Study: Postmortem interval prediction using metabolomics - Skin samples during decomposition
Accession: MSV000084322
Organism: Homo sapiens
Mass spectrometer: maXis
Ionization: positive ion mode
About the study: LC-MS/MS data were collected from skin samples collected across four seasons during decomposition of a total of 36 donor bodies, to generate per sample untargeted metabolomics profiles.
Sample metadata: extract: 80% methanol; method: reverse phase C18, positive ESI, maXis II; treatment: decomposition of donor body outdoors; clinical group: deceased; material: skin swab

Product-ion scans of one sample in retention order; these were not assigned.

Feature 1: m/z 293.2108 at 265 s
(83.088, 0.25), (111.048, 0.21), (170.111, 0.22), (189.128, 0.29), (191.092, 0.22), (193.080, 0.31), (201.100, 0.22), (219.160, 0.23), (261.135, 0.23), (293.207, 1.00)

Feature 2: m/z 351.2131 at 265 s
(151.101, 0.09), (165.095, 0.18), (198.152, 0.08), (238.158, 0.09), (246.106, 0.10), (257.200, 0.08), (317.180, 0.09), (349.193, 0.11), (349.259, 0.08), (351.209, 1.00)

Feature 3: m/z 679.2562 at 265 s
(292.156, 0.05), (337.100, 0.40), (338.091, 0.09), (338.112, 0.09), (351.218, 0.06), (365.067, 0.09), (365.135, 1.00), (366.140, 0.26), (387.195, 0.05), (677.401, 0.07)

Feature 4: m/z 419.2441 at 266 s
(173.068, 0.27), (217.156, 0.23), (233.083, 0.26), (245.135, 0.28), (259.147, 0.26), (285.151, 0.23), (401.225, 0.27), (401.253, 0.51), (402.256, 0.31), (417.185, 1.00)

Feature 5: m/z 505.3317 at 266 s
(227.058, 0.50), (227.140, 0.62), (251.162, 0.43), (261.109, 0.86), (267.142, 0.61), (283.151, 0.66), (309.207, 0.44), (471.254, 0.48), (502.188, 0.43), (503.245, 1.00)

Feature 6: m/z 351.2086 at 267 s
(215.143, 0.08), (220.051, 0.12), (237.116, 0.07), (273.171, 0.07), (279.142, 0.07), (293.139, 0.08), (333.245, 0.08), (334.301, 0.08), (349.220, 0.12), (351.210, 1.00)

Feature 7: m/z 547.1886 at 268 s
(107.082, 0.07), (183.124, 0.07), (233.057, 0.09), (301.161, 0.07), (337.102, 1.00), (338.113, 0.15), (339.119, 0.07), (386.208, 0.07), (527.236, 0.10), (545.271, 0.12)

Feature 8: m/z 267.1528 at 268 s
(95.084, 0.55), (99.085, 0.65), (101.039, 1.00), (109.106, 0.56), (149.117, 0.49), (179.120, 0.92), (201.017, 0.73), (240.194, 0.76), (249.142, 0.83), (249.172, 0.62)

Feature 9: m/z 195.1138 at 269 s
(82.991, 1.00), (101.000, 0.11), (135.112, 0.14), (139.055, 0.27), (150.138, 0.13), (155.943, 0.12), (159.123, 0.13), (177.121, 0.15), (177.139, 0.19), (195.115, 0.19)

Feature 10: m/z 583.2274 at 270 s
(201.126, 0.15), (207.118, 0.12), (337.095, 0.19), (463.188, 0.14), (464.184, 0.12), (523.219, 0.16), (524.227, 0.15), (580.346, 0.16), (581.383, 0.24), (583.235, 1.00)

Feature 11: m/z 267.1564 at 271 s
(116.099, 0.13), (122.073, 0.13), (163.064, 0.17), (192.155, 0.18), (197.015, 0.14), (198.141, 0.16), (249.144, 0.22), (249.171, 0.15), (251.152, 0.24), (267.154, 1.00)

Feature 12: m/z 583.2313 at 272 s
(105.026, 0.20), (335.219, 0.21), (463.190, 0.39), (464.201, 0.19), (523.203, 0.47), (547.290, 0.31), (580.319, 0.38), (581.311, 0.37), (581.354, 0.36), (583.225, 1.00)

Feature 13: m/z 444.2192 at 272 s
(100.091, 0.28), (149.059, 0.43), (163.074, 0.31), (189.105, 0.34), (213.117, 0.34), (227.114, 0.39), (233.077, 1.00), (234.075, 0.28), (245.142, 0.37), (247.116, 0.41)

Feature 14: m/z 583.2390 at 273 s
(99.045, 0.30), (249.151, 0.29), (265.142, 0.27), (337.102, 0.36), (423.221, 0.35), (523.218, 0.80), (524.204, 0.34), (581.208, 0.29), (581.292, 0.55), (581.366, 1.00)

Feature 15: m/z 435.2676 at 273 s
(83.052, 0.36), (159.119, 0.33), (188.077, 0.33), (221.156, 0.33), (227.130, 0.43), (233.150, 0.33), (367.171, 0.34), (415.230, 0.45), (433.221, 1.00), (433.262, 0.53)

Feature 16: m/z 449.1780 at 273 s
(197.078, 0.14), (227.124, 0.18), (241.151, 0.23), (247.094, 0.16), (291.161, 0.20), (429.259, 0.17), (447.195, 0.28), (447.231, 0.30), (447.255, 0.23), (449.174, 1.00)

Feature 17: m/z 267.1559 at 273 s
(119.081, 0.18), (121.092, 0.10), (131.072, 0.16), (140.104, 0.14), (153.089, 0.20), (233.053, 0.11), (249.174, 0.27), (251.197, 0.41), (265.175, 0.10), (267.154, 1.00)

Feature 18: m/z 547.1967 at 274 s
(227.119, 0.06), (233.075, 0.16), (261.109, 0.07), (335.187, 0.07), (337.011, 0.08), (337.099, 1.00), (338.068, 0.07), (338.105, 0.18), (383.201, 0.12), (545.317, 0.08)

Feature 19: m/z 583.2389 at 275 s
(227.096, 0.30), (227.130, 0.30), (263.162, 0.28), (267.159, 0.50), (345.178, 0.26), (428.695, 0.23), (563.277, 0.23), (581.247, 0.26), (581.360, 0.98), (583.239, 1.00)

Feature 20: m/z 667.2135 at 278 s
(335.131, 0.07), (336.182, 0.07), (337.102, 0.68), (338.065, 0.08), (338.105, 0.23), (353.100, 1.00), (354.098, 0.16), (365.131, 0.07), (425.014, 0.07), (665.312, 0.09)

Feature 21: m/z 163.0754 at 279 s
(81.070, 0.07), (105.036, 0.54), (106.030, 0.06), (163.072, 1.00)

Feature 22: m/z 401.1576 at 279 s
(97.026, 0.83), (163.033, 0.76), (183.090, 0.80), (242.169, 0.78), (249.110, 0.77), (289.067, 0.84), (389.083, 0.92), (399.164, 0.94), (399.239, 1.00), (399.314, 0.81)

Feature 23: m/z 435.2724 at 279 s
(165.093, 0.13), (169.098, 0.09), (197.114, 0.10), (231.139, 0.09), (400.218, 0.10), (415.234, 0.09), (417.294, 0.09), (433.164, 0.10), (433.256, 0.29), (435.266, 1.00)

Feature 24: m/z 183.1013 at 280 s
(93.075, 0.18), (97.972, 0.29), (99.051, 0.22), (125.001, 0.15), (147.125, 0.19), (153.953, 0.20), (165.085, 0.33), (171.030, 0.19), (177.972, 0.24), (183.098, 1.00)

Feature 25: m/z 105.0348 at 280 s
(100.102, 0.12), (105.034, 1.00)

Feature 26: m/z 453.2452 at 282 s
(91.955, 0.14), (121.099, 0.18), (210.115, 0.16), (233.073, 0.27), (237.152, 0.21), (253.118, 0.17), (279.185, 0.19), (451.227, 0.38), (451.276, 0.47), (453.248, 1.00)

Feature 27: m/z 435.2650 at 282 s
(127.077, 0.40), (165.085, 0.47), (171.103, 0.42), (183.090, 0.39), (187.078, 0.47), (197.104, 0.45), (253.010, 0.36), (377.156, 0.39), (433.175, 0.62), (433.253, 1.00)

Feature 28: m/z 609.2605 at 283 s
(227.145, 0.13), (245.122, 0.14), (265.146, 0.19), (337.101, 0.27), (337.199, 0.22), (351.188, 0.16), (369.185, 0.15), (557.374, 0.14), (607.327, 0.23), (609.252, 1.00)

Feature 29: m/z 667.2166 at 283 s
(227.140, 0.24), (253.113, 0.28), (337.099, 0.99), (338.115, 0.31), (353.091, 0.56), (353.190, 1.00), (354.111, 0.41), (527.247, 0.27), (609.271, 0.25), (665.326, 0.24)

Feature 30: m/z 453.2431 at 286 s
(123.089, 0.09), (124.085, 0.09), (194.089, 0.11), (222.097, 0.13), (235.130, 0.13), (261.027, 0.11), (319.190, 0.12), (433.270, 0.13), (451.281, 0.15), (453.243, 1.00)

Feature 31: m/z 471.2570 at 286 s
(227.127, 0.97), (233.080, 0.26), (245.128, 0.45), (261.108, 1.00), (283.157, 0.21), (417.261, 0.21), (453.184, 0.31), (453.232, 0.56), (454.261, 0.29), (471.257, 0.23)

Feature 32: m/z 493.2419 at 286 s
(172.170, 0.10), (261.081, 0.09), (268.201, 0.10), (292.152, 0.09), (305.157, 0.10), (337.108, 0.11), (459.133, 0.09), (459.281, 0.09), (491.267, 0.10), (493.240, 1.00)

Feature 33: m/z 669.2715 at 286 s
(169.103, 0.19), (227.146, 0.25), (269.109, 0.13), (337.101, 0.29), (353.153, 0.12), (357.675, 0.13), (549.224, 0.28), (609.253, 0.27), (667.269, 0.12), (669.270, 1.00)

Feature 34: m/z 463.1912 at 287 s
(125.090, 0.09), (183.100, 0.08), (233.085, 0.11), (241.140, 0.11), (261.109, 0.07), (347.113, 0.22), (348.104, 0.08), (444.270, 0.07), (461.252, 0.11), (463.195, 1.00)

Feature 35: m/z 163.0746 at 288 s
(101.091, 0.05), (105.033, 0.43), (106.016, 0.08), (163.073, 1.00)

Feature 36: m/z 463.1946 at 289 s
(143.095, 0.07), (255.149, 0.14), (271.121, 0.08), (347.102, 0.13), (417.656, 0.07), (425.221, 0.07), (443.273, 0.17), (461.249, 0.20), (461.296, 0.18), (463.190, 1.00)

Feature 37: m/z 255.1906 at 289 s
(103.070, 0.26), (113.060, 0.32), (129.046, 0.19), (139.078, 0.18), (163.075, 0.67), (237.114, 0.26), (237.156, 0.29), (237.191, 0.39), (239.122, 1.00), (245.107, 0.30)

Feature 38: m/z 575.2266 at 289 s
(261.103, 0.52), (262.117, 0.18), (335.180, 0.10), (337.056, 0.15), (337.100, 1.00), (338.105, 0.29), (365.130, 0.87), (366.078, 0.10), (366.136, 0.12), (573.286, 0.15)

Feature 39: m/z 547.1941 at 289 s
(227.125, 0.07), (233.063, 0.12), (233.082, 0.21), (307.191, 0.07), (337.102, 1.00), (338.078, 0.13), (338.105, 0.15), (347.191, 0.09), (544.376, 0.10), (545.270, 0.10)

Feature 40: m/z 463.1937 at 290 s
(125.099, 0.14), (147.118, 0.17), (227.112, 0.10), (251.118, 0.12), (256.159, 0.11), (273.154, 0.12), (347.110, 0.15), (407.161, 0.11), (461.264, 0.21), (463.192, 1.00)

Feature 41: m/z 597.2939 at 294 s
(153.095, 0.25), (211.103, 0.28), (219.061, 0.22), (321.211, 0.21), (351.186, 0.26), (353.108, 0.23), (377.240, 0.24), (409.198, 0.33), (595.345, 0.83), (597.292, 1.00)

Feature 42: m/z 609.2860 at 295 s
(185.024, 0.25), (227.128, 0.30), (268.142, 0.27), (337.100, 0.44), (365.136, 0.54), (421.179, 0.29), (573.310, 0.26), (589.350, 0.27), (607.344, 0.38), (609.282, 1.00)

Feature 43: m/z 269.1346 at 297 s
(119.099, 0.14), (158.112, 0.22), (211.092, 0.16), (211.179, 0.14), (229.207, 0.16), (234.224, 0.15), (251.139, 0.15), (251.163, 0.15), (251.199, 0.27), (269.133, 1.00)

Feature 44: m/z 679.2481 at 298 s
(243.095, 0.05), (337.098, 0.46), (337.193, 0.04), (338.100, 0.09), (363.170, 0.07), (365.137, 1.00), (366.137, 0.15), (367.127, 0.05), (371.204, 0.05), (385.180, 0.04)

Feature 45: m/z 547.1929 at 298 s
(227.122, 0.10), (233.043, 0.13), (233.078, 0.27), (237.221, 0.10), (337.096, 1.00), (338.112, 0.27), (339.179, 0.15), (427.213, 0.09), (512.262, 0.10), (545.354, 0.10)

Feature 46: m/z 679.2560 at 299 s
(149.100, 0.06), (169.051, 0.06), (243.100, 0.07), (337.100, 0.54), (338.114, 0.10), (339.105, 0.07), (359.216, 0.07), (365.134, 1.00), (366.135, 0.24), (367.147, 0.08)

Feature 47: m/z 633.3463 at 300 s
(171.107, 0.62), (201.136, 0.54), (227.131, 0.91), (245.135, 0.78), (399.217, 0.66), (415.235, 0.79), (427.238, 0.81), (445.242, 0.97), (569.344, 1.00), (615.348, 0.51)

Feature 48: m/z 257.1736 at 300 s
(97.069, 0.25), (101.052, 0.20), (105.038, 0.22), (123.079, 0.22), (139.070, 0.17), (141.093, 0.42), (163.074, 1.00), (164.070, 0.19), (235.148, 0.17), (239.159, 0.19)

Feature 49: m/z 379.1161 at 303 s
(149.062, 0.12), (187.120, 0.13), (209.130, 0.15), (231.157, 0.13), (233.064, 0.12), (241.074, 0.12), (295.229, 0.13), (317.163, 0.15), (377.190, 0.11), (379.110, 1.00)

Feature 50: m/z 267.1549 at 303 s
(81.070, 0.12), (85.070, 0.13), (99.037, 0.23), (107.076, 0.15), (187.139, 0.08), (249.119, 0.10), (249.150, 0.47), (249.174, 0.24), (250.132, 0.13), (267.155, 1.00)

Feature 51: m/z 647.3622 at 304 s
(149.064, 0.08), (227.127, 0.11), (315.115, 0.21), (335.183, 0.09), (335.216, 0.17), (337.104, 1.00), (365.128, 0.13), (442.235, 0.08), (593.281, 0.08), (645.347, 0.09)

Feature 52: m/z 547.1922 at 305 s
(171.098, 0.08), (229.142, 0.11), (233.077, 0.17), (337.052, 0.11), (337.106, 1.00), (338.076, 0.32), (338.111, 0.18), (385.238, 0.09), (389.038, 0.09), (545.300, 0.13)

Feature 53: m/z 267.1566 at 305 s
(95.083, 0.41), (98.060, 0.46), (165.132, 0.59), (167.140, 0.62), (175.159, 0.72), (181.165, 0.70), (215.026, 0.40), (249.129, 0.43), (249.191, 0.66), (251.190, 1.00)

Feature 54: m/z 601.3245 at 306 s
(227.128, 1.00), (245.145, 0.27), (365.138, 0.78), (395.206, 0.24), (398.212, 0.23), (413.211, 0.72), (414.199, 0.27), (583.301, 0.57), (584.268, 0.23), (584.311, 0.30)

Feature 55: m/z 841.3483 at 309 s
(159.070, 0.12), (280.180, 0.10), (339.204, 0.12), (541.249, 0.11), (661.264, 0.10), (661.296, 0.12), (781.327, 0.40), (782.318, 0.11), (782.346, 0.11), (841.346, 1.00)

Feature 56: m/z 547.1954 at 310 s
(123.089, 0.08), (227.142, 0.11), (233.071, 0.19), (335.105, 0.13), (336.222, 0.10), (337.107, 1.00), (338.105, 0.15), (399.162, 0.09), (509.274, 0.09), (545.324, 0.20)

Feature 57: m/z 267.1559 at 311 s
(95.077, 0.11), (97.060, 0.12), (115.034, 0.13), (125.097, 0.13), (139.077, 0.12), (157.083, 0.11), (205.187, 0.17), (249.087, 0.12), (249.176, 0.16), (267.155, 1.00)

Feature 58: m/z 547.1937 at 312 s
(119.081, 0.08), (227.124, 0.10), (233.078, 0.15), (261.111, 0.11), (299.166, 0.08), (335.227, 0.08), (337.101, 1.00), (431.277, 0.07), (529.371, 0.07), (545.340, 0.12)

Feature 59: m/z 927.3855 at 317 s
(305.187, 0.23), (365.208, 0.27), (425.240, 0.23), (627.258, 0.23), (687.301, 0.24), (807.343, 0.21), (867.332, 0.47), (868.357, 0.22), (923.016, 1.00), (923.999, 0.85)

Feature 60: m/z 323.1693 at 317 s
(149.144, 0.33), (173.087, 0.30), (176.083, 0.72), (211.096, 0.35), (211.170, 0.30), (259.160, 0.47), (321.100, 0.47), (321.176, 0.63), (321.203, 0.71), (323.169, 1.00)
